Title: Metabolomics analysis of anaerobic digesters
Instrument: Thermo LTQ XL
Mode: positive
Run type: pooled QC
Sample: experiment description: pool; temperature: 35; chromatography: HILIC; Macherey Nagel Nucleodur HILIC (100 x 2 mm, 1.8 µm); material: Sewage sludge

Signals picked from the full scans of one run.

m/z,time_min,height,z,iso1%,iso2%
288.117,20.43,1.0e4,-,-,-
199.180,20.44,1.1e4,-,-,-
328.321,20.47,8.1e3,-,-,-
286.107,20.49,1.6e4,-,-,-
218.996,20.49,1.2e4,-,-,-
64.015,20.50,3.4e5,-,-,-
165.109,20.50,2.4e5,-,-,-
101.071,20.50,8.8e4,-,-,-
120.966,20.50,3.3e4,-,-,-
81.987,20.50,3.1e4,-,-,-
183.047,20.50,1.1e4,-,-,-
167.110,20.50,1.0e4,-,-,-
155.154,20.50,9.4e3,-,-,-
81.044,20.50,9.0e3,-,-,-
268.097,20.52,2.7e4,-,-,-
268.103,20.52,1.3e4,-,-,-
104.992,20.52,1.2e4,-,-,-
217.049,20.52,7.8e3,-,-,-
164.121,20.55,1.1e4,-,-,-
165.109,20.58,2.2e5,-,-,-
151.096,20.58,1.1e4,-,-,-
200.027,20.58,8.7e3,-,-,-
59.073,20.58,8.4e3,-,-,-
164.124,20.59,8.9e3,-,-,-
158.986,20.61,1.2e4,-,-,-
164.095,20.61,8.9e3,-,-,-
321.131,20.61,8.0e3,-,-,-
105.042,20.62,1.2e4,-,-,-
83.060,20.62,1.2e4,-,-,-
243.287,20.64,8.7e3,-,-,-
199.180,20.64,8.3e3,-,-,-
286.124,20.64,8.1e3,-,-,-
463.303,20.67,1.7e4,-,-,-
286.108,20.70,1.5e4,-,-,-
183.047,20.70,1.0e4,-,-,-
200.020,20.70,8.3e3,-,-,-
237.979,20.70,8.2e3,-,-,-
164.140,20.73,1.5e4,-,-,-
294.929,20.73,1.0e4,-,-,-
112.895,20.74,2.6e4,-,-,-
338.967,20.74,8.7e3,-,-,-
155.154,20.74,8.1e3,-,-,-
104.992,20.76,1.2e4,-,-,-
140.001,20.77,1.9e5,-,-,-
64.015,20.79,3.0e5,-,-,-
74.096,20.79,9.8e4,-,-,-
117.113,20.79,2.1e4,-,-,-
166.106,20.80,1.8e5,-,-,-
503.376,20.80,9.4e3,-,-,-
124.095,20.80,9.2e3,-,-,-
165.109,20.82,2.5e5,-,-,-
178.125,20.82,2.5e4,-,-,-
325.073,20.82,1.5e4,-,-,-
288.117,20.82,1.3e4,-,-,-
222.163,20.82,9.6e3,-,-,-
382.028,20.82,7.9e3,-,-,-
316.985,20.83,1.6e4,-,-,-
77.071,20.83,1.3e4,-,-,-
146.099,20.83,1.0e4,-,-,-
124.086,20.85,9.9e3,-,-,-
204.016,20.86,1.0e4,-,-,-
164.080,20.88,1.4e4,-,-,-
167.110,20.88,9.6e3,-,-,-
183.047,20.89,8.1e3,-,-,-
105.042,20.91,1.1e4,-,-,-
218.996,20.91,9.2e3,-,-,-
482.404,20.91,8.5e3,-,-,-
217.049,20.91,7.7e3,-,-,-
136.940,20.95,7.3e4,-,-,-
237.979,20.98,1.1e4,-,-,-
164.116,21.00,2.4e4,-,-,-
288.117,21.00,1.3e4,-,-,-
104.107,21.01,1.0e4,-,-,-
195.122,21.01,7.8e3,-,-,-
64.015,21.03,2.8e5,-,-,-
242.087,21.03,1.1e4,-,-,-
96.921,21.03,9.9e3,-,-,-
503.376,21.03,7.9e3,-,-,-
150.094,21.04,1.6e4,-,-,-
59.061,21.06,2.0e4,-,-,-
286.106,21.06,1.6e4,-,-,-
60.045,21.06,8.8e3,-,-,-
289.113,21.09,7.9e3,-,-,-
165.109,21.10,2.6e5,-,-,-
144.982,21.10,1.2e4,-,-,-
141.005,21.10,9.1e3,-,-,-
138.938,21.13,1.2e4,-,-,-
286.107,21.15,1.6e4,-,-,-
281.189,21.15,8.5e3,-,-,-
224.128,21.16,9.0e3,-,-,-
164.106,21.19,6.3e4,-,-,-
64.015,21.21,2.9e5,1,3,-
164.114,21.21,4.6e4,-,-,-
325.072,21.22,1.3e4,-,-,-
117.113,21.24,2.3e4,-,-,-
77.071,21.24,1.1e4,-,-,-
150.094,21.24,1.1e4,-,-,-
326.066,21.25,1.2e4,-,-,-
114.892,21.25,1.0e4,-,-,-
213.934,21.25,8.3e3,-,-,-
195.122,21.25,8.0e3,-,-,-
459.350,21.25,8.0e3,-,-,-
325.072,21.27,1.5e4,-,-,-
328.321,21.27,1.0e4,-,-,-
81.988,21.28,3.2e4,-,-,-
164.107,21.31,6.0e4,-,-,-
286.120,21.34,2.7e4,-,-,-
158.985,21.34,9.1e3,-,-,-
155.087,21.34,8.1e3,-,-,-
64.015,21.36,2.8e5,-,-,-
180.978,21.36,1.7e4,-,-,-
287.117,21.37,1.1e5,-,-,-
124.094,21.37,1.8e4,-,-,-
326.066,21.37,1.7e4,-,-,-
302.305,21.37,9.5e3,-,-,-
66.149,21.37,8.5e3,-,-,-
183.047,21.37,8.0e3,-,-,-
146.094,21.39,1.9e4,-,-,-
435.250,21.39,1.6e4,-,-,-
124.087,21.39,8.8e3,-,-,-
243.287,21.39,8.4e3,-,-,-
224.128,21.40,1.1e4,-,-,-
503.376,21.40,8.1e3,-,-,-
101.071,21.42,9.9e4,-,-,-
151.096,21.42,9.9e3,-,-,-
114.091,21.43,1.2e4,-,-,-
98.975,21.43,8.7e3,-,-,-
165.109,21.45,2.7e5,-,-,-
74.096,21.45,9.3e4,-,-,-
117.113,21.45,4.6e4,-,-,-
524.305,21.46,9.2e3,-,-,-
356.352,21.48,9.1e3,-,-,-
222.163,21.48,8.1e3,-,-,-
455.348,21.49,1.4e4,-,-,-
166.116,21.49,8.8e3,-,-,-
56.049,21.51,7.9e3,-,-,-
64.015,21.54,2.7e5,-,-,-
118.086,21.55,6.2e4,-,-,-
164.119,21.55,1.5e4,-,-,-
204.995,21.55,1.3e4,-,-,-
164.123,21.55,1.2e4,-,-,-
288.117,21.57,1.5e4,-,-,-
289.113,21.57,8.6e3,-,-,-
158.012,21.58,3.2e4,-,-,-
306.263,21.58,9.4e3,-,-,-
165.109,21.60,3.2e5,-,-,-
164.106,21.60,7.4e4,-,-,-
164.080,21.60,1.6e4,-,-,-
114.091,21.60,1.6e4,-,-,-
325.072,21.61,1.3e4,-,-,-
96.921,21.61,1.3e4,-,-,-
64.015,21.63,3.0e5,-,-,-
268.097,21.63,2.6e4,-,-,-
146.093,21.63,1.8e4,-,-,-
263.178,21.63,8.8e3,-,-,-
120.966,21.66,1.9e4,-,-,-
325.073,21.67,1.3e4,-,-,-
155.154,21.67,8.5e3,-,-,-
165.109,21.70,2.9e5,-,-,-
268.103,21.72,1.6e4,-,-,-
195.122,21.72,8.9e3,-,-,-
199.180,21.72,8.0e3,-,-,-
267.171,21.75,9.7e3,-,-,-
286.120,21.76,1.7e4,-,-,-
326.066,21.76,1.3e4,-,-,-
204.141,21.76,1.1e4,-,-,-
286.107,21.78,1.5e4,-,-,-
64.015,21.79,2.6e5,-,-,-
120.966,21.79,2.5e4,-,-,-
105.042,21.79,1.0e4,-,-,-
164.049,21.82,1.6e4,-,-,-
328.321,21.82,7.9e3,-,-,-
112.895,21.87,2.7e4,-,-,-
286.122,21.87,1.4e4,-,-,-
114.892,21.87,1.0e4,-,-,-
60.057,21.87,1.0e4,-,-,-
164.079,21.88,9.9e3,-,-,-
364.091,21.90,1.4e4,-,-,-
77.071,21.90,1.0e4,-,-,-
217.105,21.90,7.8e3,-,-,-
64.015,21.91,2.5e5,-,-,-
81.988,21.91,2.8e4,-,-,-
178.125,21.91,2.6e4,-,-,-
81.044,21.91,9.0e3,-,-,-
166.114,21.94,1.4e4,-,-,-
104.992,21.94,8.1e3,-,-,-
118.086,21.96,7.2e4,-,-,-
104.107,21.96,1.1e4,-,-,-
182.031,21.96,9.3e3,-,-,-
146.094,21.97,1.8e4,-,-,-
222.163,21.97,1.0e4,-,-,-
165.109,21.99,2.6e5,-,-,-
242.087,21.99,1.0e4,-,-,-
123.091,22.02,4.2e5,-,-,-
391.284,22.03,1.3e4,-,-,-
164.118,22.05,1.7e4,-,-,-
458.349,22.11,1.9e4,1,39,-
328.321,22.11,7.9e3,-,-,-
79.990,22.15,9.4e3,-,-,-
247.209,22.15,8.3e3,-,-,-
